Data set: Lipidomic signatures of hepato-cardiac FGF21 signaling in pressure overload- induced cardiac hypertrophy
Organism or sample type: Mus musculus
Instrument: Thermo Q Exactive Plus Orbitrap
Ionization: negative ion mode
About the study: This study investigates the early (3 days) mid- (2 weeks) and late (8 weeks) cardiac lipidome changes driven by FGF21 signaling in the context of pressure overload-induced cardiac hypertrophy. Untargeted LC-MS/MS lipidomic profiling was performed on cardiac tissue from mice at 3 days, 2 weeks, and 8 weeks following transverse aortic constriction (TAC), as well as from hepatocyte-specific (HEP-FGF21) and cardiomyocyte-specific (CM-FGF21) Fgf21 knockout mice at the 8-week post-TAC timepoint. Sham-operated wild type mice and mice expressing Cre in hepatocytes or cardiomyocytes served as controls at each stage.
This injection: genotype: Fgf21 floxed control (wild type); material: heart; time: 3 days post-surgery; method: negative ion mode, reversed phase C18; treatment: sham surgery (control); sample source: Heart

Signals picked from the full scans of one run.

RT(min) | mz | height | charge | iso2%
9.04 | 171.0188 | 6.2e4 | - | -
9.05 | 919.5580 | 1.4e5 | 1 | -
9.05 | 451.0392 | 1.0e5 | - | -
9.05 | 858.5281 | 7.8e4 | - | -
9.05 | 253.0103 | 7.3e4 | - | -
9.05 | 245.0039 | 7.1e4 | - | -
9.05 | 445.0320 | 6.5e4 | - | -
9.05 | 264.9909 | 6.4e4 | - | -
9.06 | 519.0271 | 9.9e4 | - | -
9.06 | 569.0243 | 9.4e4 | - | -
9.06 | 873.5679 | 9.0e4 | - | -
9.06 | 417.0174 | 8.7e4 | - | -
9.06 | 307.0023 | 8.4e4 | - | -
9.06 | 541.0312 | 7.1e4 | - | -
9.06 | 403.0217 | 7.1e4 | - | -
9.07 | 745.5601 | 1.7e5 | 1 | -
9.07 | 209.0036 | 1.1e5 | - | -
9.07 | 477.0182 | 6.8e4 | - | -
9.07 | 459.0278 | 6.6e4 | - | -
9.08 | 847.4422 | 2.7e5 | - | -
9.08 | 513.0362 | 7.4e4 | - | -
9.09 | 918.5550 | 2.5e5 | - | -
9.09 | 798.4404 | 2.2e5 | 1 | -
9.09 | 187.9772 | 1.3e5 | - | -
9.09 | 194.9877 | 1.0e5 | - | -
9.09 | 846.4447 | 9.7e4 | - | -
9.09 | 301.0119 | 8.3e4 | - | -
9.09 | 433.0485 | 8.1e4 | - | -
9.09 | 368.9997 | 8.0e4 | - | -
9.09 | 180.9907 | 7.6e4 | - | -
9.09 | 245.0039 | 7.5e4 | - | -
9.09 | 287.0127 | 7.2e4 | - | -
9.09 | 344.9985 | 6.3e4 | - | -
9.11 | 173.9250 | 1.4e5 | - | -
9.11 | 741.5850 | 9.1e4 | - | -
9.11 | 230.9877 | 8.2e4 | - | -
9.11 | 276.9916 | 8.0e4 | - | -
9.11 | 413.0259 | 7.3e4 | - | -
9.11 | 597.0555 | 6.7e4 | - | -
9.11 | 629.0618 | 6.5e4 | - | -
9.12 | 866.5935 | 1.2e5 | 1 | -
9.12 | 499.0411 | 6.4e4 | - | -
9.12 | 740.5246 | 6.3e4 | - | -
9.13 | 355.0204 | 1.5e5 | - | -
9.13 | 320.9981 | 9.0e4 | - | -
9.13 | 619.0215 | 6.9e4 | - | -
9.13 | 271.0012 | 6.8e4 | - | -
9.13 | 531.0270 | 6.4e4 | - | -
9.13 | 435.0081 | 6.2e4 | - | -
9.14 | 842.5930 | 1.2e5 | 1 | -
9.14 | 501.0365 | 9.9e4 | - | -
9.14 | 447.0278 | 9.7e4 | - | -
9.14 | 339.0086 | 9.1e4 | - | -
9.14 | 224.9979 | 7.1e4 | - | -
9.14 | 161.8928 | 7.0e4 | - | -
9.14 | 517.0312 | 6.3e4 | - | -
9.15 | 952.5081 | 2.3e5 | - | -
9.15 | 729.5281 | 2.2e5 | - | -
9.15 | 827.6290 | 1.5e5 | 1 | -
9.15 | 188.9971 | 1.3e5 | - | -
9.15 | 351.0090 | 1.1e5 | - | -
9.15 | 212.9973 | 1.1e5 | - | -
9.15 | 371.0153 | 9.4e4 | - | -
9.15 | 821.5669 | 8.0e4 | - | -
9.15 | 461.0437 | 7.9e4 | - | -
9.15 | 429.0371 | 7.9e4 | - | -
9.15 | 395.0155 | 7.6e4 | - | -
9.15 | 908.4608 | 7.4e4 | - | -
9.15 | 164.9957 | 7.2e4 | - | -
9.15 | 899.4752 | 6.9e4 | - | -
9.15 | 820.5784 | 6.6e4 | - | -
9.15 | 190.9928 | 6.3e4 | - | -
9.15 | 707.0535 | 6.2e4 | - | -
9.16 | 752.5523 | 2.4e5 | 1 | -
9.16 | 159.8926 | 1.2e5 | - | -
9.16 | 162.9976 | 9.4e4 | - | -
9.16 | 629.0252 | 8.2e4 | - | -
9.16 | 315.0280 | 6.4e4 | - | -
9.17 | 465.0182 | 1.0e5 | - | -
9.17 | 383.0156 | 9.7e4 | - | -
9.17 | 245.0038 | 7.6e4 | - | -
9.17 | 305.0032 | 6.9e4 | - | -
9.17 | 313.0123 | 6.8e4 | - | -
9.17 | 826.5622 | 6.3e4 | - | -
9.18 | 696.4886 | 2.5e5 | 1 | -
9.18 | 819.5753 | 2.2e5 | - | -
9.18 | 469.0298 | 1.0e5 | - | -
9.18 | 230.9881 | 9.2e4 | - | -
9.18 | 423.0084 | 8.0e4 | - | -
9.18 | 268.9857 | 7.8e4 | - | -
9.18 | 401.0426 | 6.9e4 | - | -
9.18 | 359.0147 | 6.9e4 | - | -
9.18 | 503.0160 | 6.8e4 | - | -
9.18 | 319.0390 | 6.7e4 | - | -
9.18 | 824.5825 | 6.6e4 | - | -
9.19 | 838.5610 | 2.2e5 | 1 | -
9.19 | 650.4985 | 1.7e5 | 1 | -
9.19 | 599.5013 | 1.7e5 | - | -
9.19 | 497.0248 | 9.0e4 | - | -
9.19 | 298.9963 | 7.0e4 | - | -
